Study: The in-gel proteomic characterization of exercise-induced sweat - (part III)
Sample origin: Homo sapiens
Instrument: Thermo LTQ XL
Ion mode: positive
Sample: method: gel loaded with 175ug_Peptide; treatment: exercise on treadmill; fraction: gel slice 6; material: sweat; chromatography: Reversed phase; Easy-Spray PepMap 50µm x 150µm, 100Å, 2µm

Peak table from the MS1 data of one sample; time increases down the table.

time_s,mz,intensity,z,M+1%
1143,569.250,1.9e4,-,-
1143,517.337,8.8e3,-,-
1143,561.271,3.5e3,-,-
1152,767.404,4.5e3,-,-
1152,635.276,3.6e3,-,-
1152,606.215,3.0e3,-,-
1161,761.373,1.7e4,-,-
1161,781.359,1.4e4,-,-
1161,494.849,2.1e3,-,-
1170,886.500,9.9e3,1,54
1170,908.482,5.4e3,-,-
1170,630.285,5.0e3,-,-
1170,640.195,4.7e3,-,-
1178,704.357,5.4e3,-,-
1178,778.373,3.5e3,-,-
1187,605.227,5.0e3,-,-
1187,623.349,4.9e3,-,-
1187,803.311,4.8e3,-,-
1187,655.283,4.6e3,-,-
1187,653.282,4.5e3,-,-
1187,400.985,4.2e3,-,-
1187,660.287,4.2e3,-,-
1187,568.242,3.9e3,-,-
1187,540.286,3.1e3,-,-
1187,539.319,2.5e3,-,-
1196,530.329,1.4e4,-,-
1196,524.312,6.6e3,-,-
1196,367.209,3.8e3,-,-
1205,487.368,1.2e4,-,-
1205,576.262,2.3e3,-,-
1214,667.270,7.8e3,-,-
1214,627.209,6.2e3,-,-
1214,727.328,3.7e3,-,-
1214,705.346,2.4e3,-,-
1223,553.277,2.5e4,-,-
1223,402.246,4.4e3,-,-
1223,788.349,4.1e3,-,-
1223,531.333,4.0e3,-,-
1223,699.374,3.7e3,-,-
1223,780.292,2.7e3,-,-
1240,846.349,1.4e4,1,38
1240,357.067,3.3e3,-,-
1240,690.256,3.2e3,-,-
1240,602.234,2.5e3,-,-
1240,682.234,1.8e3,-,-
1249,513.314,4.0e4,1,16
1249,814.406,9.8e3,-,-
1249,554.281,6.1e3,-,-
1249,1128.530,5.8e3,-,-
1249,611.236,1.7e3,-,-
1258,628.342,4.5e3,-,-
1258,796.263,3.7e3,-,-
1258,416.262,3.5e3,-,-
1258,552.312,3.5e3,-,-
1258,496.288,3.5e3,-,-
1258,524.252,3.4e3,-,-
1258,731.332,3.3e3,-,-
1258,479.255,1.9e3,-,-
1267,802.371,4.0e3,-,-
1267,606.216,3.7e3,-,-
1267,516.314,3.1e3,-,-
1267,525.315,2.7e3,-,-
1267,626.200,2.6e3,-,-
1276,561.299,6.5e3,-,-
1276,815.410,2.9e3,-,-
1285,419.105,2.4e3,-,-
1294,975.391,1.1e4,1,42
1294,380.252,3.4e3,-,-
1294,695.269,3.0e3,-,-
1294,561.270,2.1e3,-,-
1294,420.992,1.7e3,-,-
1303,660.296,5.0e3,-,-
1303,803.341,3.5e3,-,-
1303,571.250,2.6e3,-,-
1303,352.872,1.8e3,-,-
1312,422.208,2.3e3,-,-
1321,714.335,5.0e3,-,-
1321,720.352,3.7e3,-,-
1321,361.026,3.2e3,-,-
1330,429.089,6.6e3,-,-
1330,789.322,3.0e3,-,-
1330,818.275,2.5e3,-,-
1337,393.298,4.7e3,-,-
1337,518.222,4.7e3,-,-
1337,800.336,3.2e3,-,-
1346,413.266,2.0e3,-,-
1355,806.323,3.3e3,-,-
1355,402.964,2.0e3,-,-
1364,370.883,3.2e3,-,-
1368,764.327,6.8e3,-,-
1368,377.154,2.3e3,-,-
1368,383.008,2.0e3,-,-
1377,590.326,4.0e4,1,19
1377,932.480,4.0e4,1,37
1377,489.278,2.7e4,1,16
1377,845.449,2.5e4,1,39
1377,359.168,2.1e4,-,-
1377,376.194,1.8e4,-,-
1377,605.338,7.3e3,-,-
1377,534.779,7.1e3,-,-
